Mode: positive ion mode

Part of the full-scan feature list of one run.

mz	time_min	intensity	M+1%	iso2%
111.516	10.28	1.7e1	-	-
346.288	10.29	3.4e1	-	-
371.326	10.29	7.1e0	-	-
360.310	10.30	4.4e1	-	-
111.982	10.31	1.8e1	-	-
673.292	10.31	1.2e1	-	-
101.073	10.31	9.8e0	-	-
113.017	10.31	8.1e0	-	-
569.231	10.32	3.2e1	-	-
262.220	10.32	2.5e1	-	-
143.959	10.32	1.8e1	-	-
781.279	10.32	1.0e1	-	-
705.331	10.33	5.4e1	70	-
368.145	10.33	4.6e1	-	-
571.229	10.33	2.6e1	-	-
154.988	10.33	2.0e1	-	-
678.376	10.33	2.0e1	-	-
715.311	10.33	2.0e1	36	-
706.810	10.33	1.4e1	-	-
575.261	10.33	1.4e1	-	-
285.124	10.33	1.3e1	-	-
1370.733	10.33	8.1e0	-	-
833.194	10.33	8.1e0	-	-
102.086	10.33	7.1e0	-	-
366.144	10.33	5.9e1	-	-
515.319	10.33	3.7e1	-	-
704.826	10.33	2.3e1	-	-
243.209	10.34	3.0e1	-	-
113.012	10.34	1.2e1	-	-
573.230	10.34	1.1e1	-	-
130.970	10.35	2.7e1	-	-
229.144	10.35	1.1e1	-	-
728.297	10.35	9.1e0	-	-
715.326	10.36	2.1e1	-	-
115.965	10.37	2.6e1	-	-
184.985	10.37	2.4e1	-	-
130.005	10.37	1.7e1	-	-
128.954	10.38	3.6e1	-	-
144.983	10.38	1.1e1	-	-
100.012	10.38	8.1e0	-	-
171.991	10.39	8.5e0	-	-
112.516	10.40	1.4e1	-	-
140.993	10.40	1.4e1	-	-
130.965	10.42	2.9e1	-	-
115.962	10.42	2.7e1	-	-
381.255	10.42	2.3e1	-	-
390.322	10.42	2.2e1	-	-
143.964	10.43	1.8e1	-	-
113.015	10.43	1.3e1	-	-
117.962	10.44	8.1e0	-	-
158.002	10.44	2.9e1	-	-
102.012	10.44	9.1e0	-	-
111.979	10.45	1.7e1	-	-
115.969	10.46	2.0e1	-	-
110.018	10.49	3.8e1	-	-
240.099	10.49	9.1e0	-	-
139.988	10.49	2.7e1	-	-
618.267	10.49	7.1e0	-	-
521.270	10.50	3.9e1	-	-
181.120	10.51	1.5e1	-	-
186.953	10.52	3.3e1	-	-
130.010	10.55	1.7e1	-	-
137.981	10.55	7.1e0	-	-
359.219	10.55	7.1e0	-	-
113.010	10.55	1.2e1	-	-
130.968	10.56	3.2e1	-	-
142.987	10.56	1.0e1	-	-
159.965	10.57	1.1e1	-	-
101.070	10.57	8.1e0	-	-
113.014	10.58	1.1e1	-	-
701.334	10.59	5.3e1	-	-
659.362	10.59	3.1e1	-	-
186.964	10.59	3.0e1	-	-
165.984	10.59	8.1e0	-	-
781.295	10.59	7.1e0	-	-
677.365	10.60	3.3e1	-	-
704.321	10.60	3.3e1	-	-
733.279	10.60	3.2e1	-	-
708.399	10.60	2.7e1	-	-
139.988	10.60	2.5e1	-	-
569.231	10.60	1.9e1	-	-
471.107	10.60	8.1e0	-	-
729.332	10.60	7.1e0	-	-
705.329	10.60	5.0e1	-	-
497.304	10.60	4.6e1	28	-
515.324	10.60	4.4e1	31	-
368.144	10.60	3.3e1	-	-
293.209	10.60	2.9e1	-	-
731.786	10.60	1.2e1	-	-
781.295	10.60	7.1e0	-	-
715.319	10.61	1.9e1	-	-
703.316	10.61	8.1e0	-	-
595.273	10.62	3.7e1	27	-
269.166	10.63	1.3e1	-	-
130.966	10.65	2.8e1	-	-
577.262	10.65	2.4e1	-	-
100.015	10.65	1.3e1	-	-
111.520	10.68	2.4e1	-	-
241.881	10.68	1.9e1	-	-
117.961	10.70	1.5e1	-	-
